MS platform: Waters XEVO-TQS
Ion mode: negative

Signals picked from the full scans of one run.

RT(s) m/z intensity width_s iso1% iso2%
542 297.748 2.6e7 43 - -
542 327.074 2.5e7 43 - -
542 312.795 2.4e7 45 - -
542 297.812 2.2e7 45 - -
542 298.004 1.7e7 49 - -
542 298.196 1.7e7 33 - -
542 340.905 1.6e7 49 - -
542 327.650 1.6e7 33 - -
542 213.158 1.6e7 73 - -
542 247.929 1.4e7 71 - -
544 325.665 1.3e8 47 - -
544 338.984 1.3e8 45 - -
544 339.048 1.3e8 43 - -
544 61.701 8.1e7 47 - -
544 61.893 7.5e7 47 - -
544 325.922 7.2e7 43 - -
544 339.752 6.9e7 43 - -
544 61.637 6.6e7 47 - -
544 168.524 6.4e7 67 - -
544 296.723 6.0e7 43 - -
544 61.573 5.8e7 47 - -
544 312.155 5.4e7 41 - -
544 340.713 2.6e7 43 - -
544 340.777 2.1e7 45 - -
544 298.388 1.6e7 33 - -
544 212.966 1.5e7 73 - -
544 341.289 1.4e7 47 - -
547 62.213 6.4e7 47 - -
547 313.179 2.0e7 49 - -
547 324.513 1.8e7 57 - -
547 340.969 1.7e7 43 - -
547 212.838 1.6e7 69 - -
547 327.586 1.5e7 35 - -
555 264.834 2.2e7 6 - -
555 265.027 1.7e7 18 - -
555 224.044 1.5e7 10 - -
555 264.963 1.5e7 12 - -
557 133.301 1.5e7 33 - -
557 225.005 1.5e7 84 - -
559 134.967 5.3e7 14 - -
